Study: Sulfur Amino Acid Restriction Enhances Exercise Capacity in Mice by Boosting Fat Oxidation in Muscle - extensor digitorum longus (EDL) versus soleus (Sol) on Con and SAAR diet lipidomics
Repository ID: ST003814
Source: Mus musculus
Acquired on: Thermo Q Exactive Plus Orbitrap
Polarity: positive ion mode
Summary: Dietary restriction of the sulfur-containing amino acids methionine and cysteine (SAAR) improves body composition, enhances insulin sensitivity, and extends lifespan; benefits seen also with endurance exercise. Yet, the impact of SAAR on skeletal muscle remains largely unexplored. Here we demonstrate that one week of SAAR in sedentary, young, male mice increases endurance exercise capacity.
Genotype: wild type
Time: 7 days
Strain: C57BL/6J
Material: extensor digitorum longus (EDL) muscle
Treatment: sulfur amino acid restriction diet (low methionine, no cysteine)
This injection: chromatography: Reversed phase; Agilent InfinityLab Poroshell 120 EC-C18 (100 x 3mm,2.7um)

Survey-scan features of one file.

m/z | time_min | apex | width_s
638.656 | 15.09 | 1.0e6 | 13
636.640 | 15.09 | 8.3e5 | 13
559.517 | 15.09 | 4.5e5 | 11
774.317 | 15.11 | 6.8e6 | 10
791.344 | 15.11 | 1.1e6 | 11
796.299 | 15.11 | 1.0e6 | 10
795.573 | 15.11 | 5.5e5 | 10
702.544 | 15.13 | 2.6e6 | 10
724.525 | 15.13 | 6.2e5 | 8
479.392 | 15.16 | 3.8e5 | 97
788.616 | 15.23 | 6.7e6 | 11
810.598 | 15.23 | 8.4e5 | 11
728.559 | 15.27 | 5.7e6 | 11
750.541 | 15.27 | 1.4e6 | 11
811.668 | 15.30 | 1.0e6 | 11
806.569 | 15.30 | 8.9e5 | 11
776.559 | 15.34 | 6.5e6 | 10
798.540 | 15.34 | 1.8e6 | 10
794.569 | 15.34 | 1.3e6 | 10
820.522 | 15.34 | 3.4e5 | 10
816.551 | 15.34 | 3.2e5 | 10
478.389 | 15.37 | 1.2e6 | 100
621.629 | 15.39 | 4.6e5 | 13
752.559 | 15.42 | 8.0e5 | 10
746.570 | 15.44 | 8.9e5 | 10
684.203 | 15.46 | 8.1e6 | 8
740.265 | 15.46 | 6.0e5 | 10
814.631 | 15.49 | 4.0e5 | 14
566.551 | 15.51 | 2.8e6 | 10
548.540 | 15.51 | 1.5e6 | 8
874.310 | 15.51 | 6.6e5 | 11
588.532 | 15.51 | 6.2e5 | 8
714.686 | 15.53 | 8.8e5 | 10
740.703 | 15.53 | 4.1e5 | 13
728.702 | 15.56 | 1.4e6 | 13
658.625 | 15.56 | 1.3e6 | 11
641.598 | 15.56 | 1.2e6 | 13
778.574 | 15.56 | 9.4e5 | 11
742.718 | 15.56 | 6.5e5 | 11
808.665 | 15.60 | 3.5e5 | 10
708.576 | 15.65 | 5.6e5 | 32
707.405 | 15.65 | 5.3e5 | 11
790.552 | 15.67 | 3.7e5 | 14
663.454 | 15.70 | 1.8e8 | 10
750.558 | 15.70 | 1.0e8 | 11
764.573 | 15.70 | 6.6e7 | 11
736.542 | 15.70 | 5.6e7 | 11
780.568 | 15.70 | 4.6e7 | 10
680.479 | 15.70 | 3.5e7 | 10
762.557 | 15.70 | 1.6e7 | 11
708.510 | 15.70 | 4.7e6 | 11
685.434 | 15.70 | 3.9e6 | 11
327.077 | 15.70 | 3.1e6 | 10
723.511 | 15.70 | 3.0e6 | 11
773.537 | 15.70 | 2.7e6 | 11
722.526 | 15.70 | 2.1e6 | 11
752.539 | 15.70 | 1.8e6 | 10
792.604 | 15.70 | 1.1e6 | 11
848.667 | 15.70 | 1.1e6 | 11
439.202 | 15.70 | 9.5e5 | 10
804.568 | 15.70 | 4.6e5 | 11
532.439 | 15.70 | 4.1e5 | 10
624.236 | 15.70 | 4.1e5 | 10
662.911 | 15.70 | 4.1e5 | 13
808.562 | 15.70 | 3.9e5 | 10
822.578 | 15.70 | 3.7e5 | 11
551.328 | 15.70 | 3.7e5 | 7
251.046 | 15.70 | 3.4e5 | 8
759.521 | 15.72 | 6.4e6 | 11
745.507 | 15.72 | 2.0e6 | 14
383.140 | 15.72 | 1.2e6 | 10
778.589 | 15.72 | 1.1e6 | 11
721.506 | 15.72 | 8.8e5 | 10
939.848 | 15.72 | 8.7e5 | 11
495.265 | 15.72 | 8.1e5 | 10
584.524 | 15.72 | 6.1e5 | 14
684.577 | 15.72 | 4.2e5 | 28
664.001 | 15.72 | 3.9e5 | 8
787.667 | 15.74 | 2.6e6 | 10
607.391 | 15.74 | 9.8e5 | 10
665.597 | 15.74 | 6.1e5 | 89
796.563 | 15.74 | 3.8e5 | 13
794.547 | 15.74 | 3.2e5 | 11
835.665 | 15.79 | 8.5e5 | 10
813.683 | 15.81 | 5.6e6 | 10
800.660 | 15.81 | 2.4e6 | 10
822.642 | 15.81 | 1.4e6 | 10
782.649 | 15.81 | 5.6e5 | 10
684.640 | 15.81 | 3.8e5 | 15
697.365 | 15.84 | 3.4e7 | 11
702.320 | 15.84 | 1.7e6 | 11
779.443 | 15.84 | 1.4e6 | 11
754.718 | 15.84 | 4.7e5 | 13
716.551 | 15.86 | 4.0e5 | 30
565.566 | 15.88 | 7.8e6 | 11
730.574 | 15.88 | 4.4e6 | 10
652.672 | 15.88 | 3.0e6 | 11
666.687 | 15.88 | 1.6e6 | 11
710.592 | 15.88 | 1.5e6 | 30
638.656 | 15.88 | 1.4e6 | 14
664.671 | 15.88 | 6.7e5 | 13
658.541 | 15.88 | 5.9e5 | 8
826.676 | 15.88 | 5.1e5 | 11
610.624 | 15.88 | 4.1e5 | 18
587.549 | 15.88 | 3.8e5 | 13
610.540 | 15.93 | 8.1e5 | 13
715.548 | 15.93 | 7.7e5 | 25
758.221 | 15.95 | 5.7e6 | 10
814.284 | 15.95 | 7.3e5 | 10
816.647 | 16.00 | 5.0e5 | 11
784.665 | 16.03 | 8.3e5 | 10
806.647 | 16.03 | 5.7e5 | 10
789.686 | 16.03 | 4.2e5 | 11
802.675 | 16.05 | 8.2e5 | 10
824.657 | 16.05 | 4.8e5 | 10
815.700 | 16.07 | 5.9e5 | 11
810.681 | 16.10 | 2.1e6 | 10
832.663 | 16.10 | 1.2e6 | 10
636.556 | 16.10 | 5.7e5 | 11
750.781 | 16.10 | 4.8e5 | 13
722.749 | 16.10 | 4.5e5 | 11
649.661 | 16.12 | 2.0e6 | 13
736.765 | 16.12 | 9.0e5 | 11
801.684 | 16.12 | 7.3e5 | 10
798.690 | 16.14 | 3.3e5 | 39
939.849 | 16.17 | 1.3e6 | 13
947.911 | 16.17 | 9.5e5 | 13
814.676 | 16.17 | 5.3e5 | 8
836.657 | 16.17 | 3.3e5 | 8
714.686 | 16.24 | 4.9e5 | 15
756.734 | 16.26 | 6.6e6 | 13
686.655 | 16.26 | 6.1e6 | 13
669.629 | 16.26 | 5.1e6 | 13
742.718 | 16.26 | 3.4e6 | 11
770.749 | 16.26 | 3.1e6 | 13
586.541 | 16.26 | 1.5e6 | 11
768.734 | 16.26 | 1.3e6 | 14
313.273 | 16.26 | 3.9e5 | 18
788.749 | 16.26 | 3.7e5 | 44
786.682 | 16.26 | 3.3e5 | 10
967.880 | 16.28 | 5.0e6 | 11
551.504 | 16.31 | 4.3e5 | 14
965.864 | 16.35 | 3.7e5 | 18
365.105 | 16.35 | 3.3e5 | 222
832.240 | 16.40 | 4.1e6 | 8
612.556 | 16.40 | 1.6e6 | 11
735.437 | 16.40 | 5.8e5 | 13
888.303 | 16.40 | 4.9e5 | 8
815.700 | 16.47 | 2.9e6 | 11
837.681 | 16.47 | 4.1e5 | 11
828.692 | 16.49 | 4.3e6 | 8
850.673 | 16.49 | 2.4e6 | 8
810.681 | 16.49 | 8.5e5 | 10
807.474 | 16.56 | 1.8e6 | 11
725.397 | 16.59 | 4.0e7 | 13
730.351 | 16.59 | 1.6e6 | 13
638.572 | 16.59 | 7.4e5 | 14
728.395 | 16.59 | 5.5e5 | 11
593.598 | 16.61 | 2.9e6 | 13
680.703 | 16.61 | 1.0e6 | 13
694.719 | 16.61 | 6.3e5 | 13
734.811 | 16.63 | 5.3e5 | 58
947.911 | 16.66 | 1.3e6 | 13
662.572 | 16.66 | 3.9e5 | 10
834.679 | 16.68 | 1.7e6 | 10
844.678 | 16.68 | 7.2e5 | 13
817.716 | 16.68 | 3.8e5 | 11
812.697 | 16.70 | 3.2e6 | 10
967.880 | 16.73 | 8.7e6 | 13
830.707 | 16.73 | 5.7e5 | 10
984.906 | 16.73 | 4.4e5 | 11
906.259 | 16.77 | 3.7e6 | 10
962.322 | 16.77 | 3.3e5 | 8
963.323 | 16.80 | 3.6e5 | 10
784.764 | 16.87 | 5.6e5 | 13
697.660 | 16.87 | 3.6e5 | 11
714.686 | 16.89 | 6.3e5 | 15
814.713 | 16.89 | 5.4e5 | 8
690.567 | 16.96 | 4.6e5 | 14
648.629 | 16.96 | 3.9e5 | 11
614.572 | 16.98 | 7.3e5 | 13
548.504 | 17.01 | 3.8e5 | 14
579.535 | 17.01 | 3.7e5 | 14
763.469 | 17.06 | 5.4e5 | 13
980.278 | 17.10 | 2.7e6 | 10
758.383 | 17.22 | 1.2e6 | 13
753.428 | 17.24 | 4.0e7 | 13
835.506 | 17.24 | 1.8e6 | 13
666.567 | 17.27 | 4.1e5 | 13
872.710 | 17.31 | 1.5e6 | 11
680.583 | 17.31 | 3.5e5 | 11
818.734 | 17.38 | 2.0e6 | 306
692.583 | 17.38 | 1.5e6 | 14
679.431 | 17.57 | 1.3e6 | 11
642.603 | 17.59 | 5.7e5 | 14
656.583 | 17.62 | 4.6e5 | 14
904.760 | 17.62 | 3.2e5 | 13
791.499 | 17.66 | 4.7e5 | 11
682.598 | 17.71 | 4.6e5 | 10
781.459 | 17.83 | 3.5e7 | 13
863.537 | 17.83 | 1.6e6 | 13
786.414 | 17.83 | 9.8e5 | 13
699.596 | 17.83 | 5.3e5 | 10
784.458 | 17.83 | 4.1e5 | 13
708.613 | 17.83 | 3.4e5 | 10
732.617 | 17.94 | 5.9e5 | 13
788.750 | 17.94 | 3.3e5 | 24
932.791 | 18.08 | 3.2e5 | 13
819.531 | 18.20 | 3.3e5 | 10
647.459 | 18.27 | 2.1e7 | 10
809.490 | 18.34 | 2.3e7 | 13
891.569 | 18.34 | 1.1e6 | 13
814.445 | 18.34 | 5.8e5 | 11
874.967 | 18.53 | 4.1e5 | 42
918.921 | 18.53 | 4.0e5 | 41
749.830 | 18.55 | 6.5e5 | 22
968.912 | 18.60 | 4.8e5 | 11
812.655 | 18.62 | 7.1e6 | 10
795.628 | 18.62 | 1.0e6 | 10
894.733 | 18.62 | 7.2e5 | 7
840.686 | 18.62 | 5.0e5 | 8
882.733 | 18.62 | 4.4e5 | 8
817.610 | 18.62 | 4.4e5 | 11
820.740 | 18.64 | 3.9e5 | 205
868.718 | 18.64 | 3.8e5 | 8
748.827 | 18.67 | 9.7e5 | 24
738.661 | 18.67 | 3.4e5 | 14
764.676 | 18.71 | 5.4e5 | 14
790.690 | 18.78 | 7.0e5 | 13
837.521 | 18.81 | 1.4e7 | 11
919.600 | 18.81 | 6.9e5 | 11
865.553 | 18.83 | 6.0e5 | 11
842.477 | 18.83 | 3.6e5 | 11
752.676 | 18.83 | 3.2e5 | 15
762.842 | 18.90 | 1.2e6 | 21
816.706 | 18.92 | 9.7e5 | 11
740.676 | 18.97 | 5.1e5 | 14
778.692 | 18.99 | 4.6e5 | 15
766.692 | 19.04 | 1.2e6 | 13
842.723 | 19.04 | 1.0e6 | 13
550.556 | 19.04 | 5.6e5 | 14
533.529 | 19.04 | 3.6e5 | 14
792.707 | 19.11 | 3.2e6 | 13
868.738 | 19.13 | 1.3e6 | 11
754.692 | 19.13 | 4.6e5 | 15
818.722 | 19.18 | 5.9e6 | 11
874.786 | 19.18 | 5.1e5 | 20
892.739 | 19.18 | 3.7e5 | 11
865.553 | 19.23 | 6.0e6 | 11
972.823 | 19.23 | 8.2e5 | 17
900.801 | 19.23 | 6.8e5 | 15
894.754 | 19.25 | 1.5e6 | 14
780.707 | 19.25 | 1.0e6 | 15
844.738 | 19.30 | 9.8e6 | 11
849.694 | 19.30 | 4.5e5 | 10
880.717 | 19.30 | 4.1e5 | 8
918.755 | 19.30 | 4.1e5 | 13
926.817 | 19.32 | 7.3e5 | 13
806.723 | 19.34 | 1.3e6 | 15
768.708 | 19.37 | 1.1e6 | 11
875.709 | 19.39 | 5.0e5 | 11
870.754 | 19.41 | 1.2e7 | 11
952.832 | 19.41 | 7.1e5 | 13
948.823 | 19.41 | 5.2e5 | 17
794.723 | 19.44 | 4.4e6 | 11
832.738 | 19.44 | 8.0e5 | 15
974.838 | 19.48 | 1.2e6 | 17
876.801 | 19.48 | 8.0e5 | 13
820.738 | 19.51 | 1.3e7 | 11
896.770 | 19.51 | 1.1e7 | 11
902.817 | 19.51 | 1.4e6 | 14
978.848 | 19.51 | 5.3e5 | 10
924.802 | 19.51 | 4.1e5 | 10
858.754 | 19.53 | 7.3e5 | 13
890.817 | 19.53 | 5.8e5 | 14
578.587 | 19.53 | 5.1e5 | 13
901.725 | 19.53 | 5.1e5 | 11
825.694 | 19.53 | 4.3e5 | 10
782.723 | 19.55 | 1.1e6 | 15
846.754 | 19.60 | 2.8e7 | 10
920.770 | 19.60 | 1.6e6 | 11
851.709 | 19.60 | 9.7e5 | 10
916.832 | 19.60 | 9.3e5 | 10
884.769 | 19.60 | 4.1e5 | 10
928.832 | 19.62 | 2.1e6 | 13
893.584 | 19.65 | 2.2e6 | 11
808.738 | 19.65 | 2.0e6 | 15
872.770 | 19.69 | 3.9e7 | 11
877.725 | 19.69 | 1.6e6 | 11
942.848 | 19.69 | 9.6e5 | 13
946.785 | 19.69 | 9.0e5 | 11
954.848 | 19.72 | 2.4e6 | 11
796.738 | 19.76 | 2.7e6 | 11
834.754 | 19.76 | 1.9e6 | 15
898.785 | 19.79 | 3.2e7 | 10
980.864 | 19.79 | 1.3e6 | 10
926.817 | 19.79 | 1.2e6 | 10
968.862 | 19.79 | 5.3e5 | 8
860.770 | 19.81 | 1.6e6 | 11
903.740 | 19.81 | 1.4e6 | 10
878.816 | 19.81 | 4.1e5 | 17
822.754 | 19.83 | 1.2e7 | 11
776.858 | 19.86 | 9.8e5 | 17
892.833 | 19.86 | 5.9e5 | 11
904.832 | 19.88 | 1.2e6 | 13
886.785 | 19.88 | 1.0e6 | 11
922.785 | 19.90 | 2.4e6 | 10
848.770 | 19.93 | 3.2e7 | 11
918.848 | 19.93 | 1.1e6 | 11
853.725 | 19.93 | 9.9e5 | 10
930.848 | 19.95 | 2.1e6 | 13
810.754 | 19.95 | 1.5e6 | 15
948.801 | 20.00 | 9.3e5 | 11
575.503 | 20.00 | 3.5e5 | 13
874.785 | 20.02 | 5.4e7 | 10
956.863 | 20.02 | 2.8e6 | 11
879.740 | 20.02 | 2.0e6 | 10
944.863 | 20.02 | 1.4e6 | 10
924.801 | 20.02 | 1.3e6 | 18
606.618 | 20.02 | 3.7e5 | 14
836.770 | 20.04 | 1.7e6 | 15
900.801 | 20.09 | 4.0e7 | 10
970.879 | 20.09 | 8.7e5 | 11
921.615 | 20.09 | 7.7e5 | 11
982.879 | 20.11 | 1.7e6 | 11
905.756 | 20.11 | 1.7e6 | 11
928.832 | 20.11 | 1.5e6 | 11
790.873 | 20.11 | 1.1e6 | 20
862.786 | 20.14 | 1.6e6 | 14
888.983 | 20.18 | 3.7e5 | 27
824.770 | 20.21 | 5.1e6 | 10
926.817 | 20.21 | 1.7e6 | 11
888.801 | 20.23 | 1.3e6 | 11
906.847 | 20.23 | 6.9e5 | 11
850.785 | 20.28 | 1.9e7 | 10
932.864 | 20.28 | 1.4e6 | 13
855.741 | 20.28 | 6.8e5 | 8
920.864 | 20.28 | 6.7e5 | 10
914.817 | 20.30 | 4.6e5 | 13
577.519 | 20.32 | 3.6e5 | 13
876.801 | 20.35 | 2.8e7 | 11
958.879 | 20.35 | 1.9e6 | 11
881.756 | 20.35 | 1.2e6 | 11
946.879 | 20.35 | 7.8e5 | 11
950.817 | 20.35 | 5.5e5 | 10
972.895 | 20.42 | 4.8e5 | 11
902.817 | 20.44 | 2.3e7 | 11
907.772 | 20.44 | 1.1e6 | 13
984.897 | 20.44 | 7.3e5 | 8
838.786 | 20.44 | 7.0e5 | 17
930.847 | 20.46 | 9.5e5 | 13
864.801 | 20.49 | 7.2e5 | 17
928.833 | 20.53 | 1.8e6 | 10
902.998 | 20.53 | 4.9e5 | 27
890.817 | 20.58 | 6.8e5 | 15
904.002 | 20.60 | 3.2e5 | 32
916.832 | 20.67 | 3.5e5 | 14
852.801 | 20.70 | 1.6e6 | 11
878.817 | 20.77 | 2.7e6 | 11
904.833 | 20.84 | 3.2e6 | 11
